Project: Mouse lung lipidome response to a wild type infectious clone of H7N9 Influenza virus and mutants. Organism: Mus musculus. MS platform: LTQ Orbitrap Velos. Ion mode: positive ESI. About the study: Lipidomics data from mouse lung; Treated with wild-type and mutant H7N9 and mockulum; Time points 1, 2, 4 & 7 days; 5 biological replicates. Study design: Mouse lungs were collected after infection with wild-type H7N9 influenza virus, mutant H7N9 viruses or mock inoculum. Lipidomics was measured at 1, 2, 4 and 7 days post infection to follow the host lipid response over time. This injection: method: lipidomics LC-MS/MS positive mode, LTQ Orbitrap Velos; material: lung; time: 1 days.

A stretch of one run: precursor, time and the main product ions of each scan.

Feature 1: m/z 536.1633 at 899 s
Tall	149.044	281.050	299.061	344.975	415.035
Medium	167.055	184.072	221.083	223.063	239.094	326.965	341.016	359.027
Short	104.107	147.065	225.042	417.853	476.867

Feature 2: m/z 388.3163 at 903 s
Tall	325.212	343.159	370.349	371.314
Medium	123.077	225.116	229.126	255.283	269.207	283.129	307.188	309.325	328.067	330.190	331.263	332.166	344.168	357.121

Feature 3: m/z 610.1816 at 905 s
Tall	221.083	285.008	299.061	355.068
Medium	149.044	184.072	239.094	266.997	281.050	344.975	400.984	415.035	418.994
Short	167.054	225.043	425.325

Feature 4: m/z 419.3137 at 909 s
Tall	127.021	148.968	275.118	293.093	401.276
Medium	85.118	265.277	274.316	321.218	338.256	356.297	359.132	360.325	361.216	363.194	374.391	402.415	410.756

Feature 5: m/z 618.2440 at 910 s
Tall	305.946	600.285
Medium	573.354
Short	307.036	345.882	477.326	519.465	559.424	599.657	601.266

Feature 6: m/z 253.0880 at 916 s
Tall	193.045	194.972	207.224	211.138	217.163	235.125
Medium	169.043	175.111	177.040	197.110	225.185	236.025
Short	137.095	141.155	153.167	181.142	183.139	196.000

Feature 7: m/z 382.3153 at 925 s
Tall	103.010	175.117	337.222	364.262
Medium	323.091	324.022	365.278
Short	95.105	137.113	151.877	184.155	267.139	305.937	310.356	319.252	322.115	326.200	346.273

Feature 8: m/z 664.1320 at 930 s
Tall	184.102	479.421	518.399	552.457	607.525	608.488	618.648	619.399	621.559	645.465	646.423	647.463
Medium	365.303	523.611	551.375	560.916	566.493	629.468

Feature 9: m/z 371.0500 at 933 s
Tall	259.142	328.993	353.001	355.075
Medium	128.991	147.038	195.003	241.074	283.019	295.088	311.029	330.138
Short	203.041	252.981	281.325	325.234	326.328	354.207

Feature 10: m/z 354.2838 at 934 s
Tall	103.033	175.060	337.200
Medium	309.144	336.272
Short	267.026

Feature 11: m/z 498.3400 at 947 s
Tall	104.107	184.072	185.076	186.077	498.344
Medium	105.110	480.333
Short	106.110	315.278

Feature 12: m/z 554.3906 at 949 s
Tall	496.358
Medium	413.269	509.336	536.392
Short	473.422	491.329	537.335
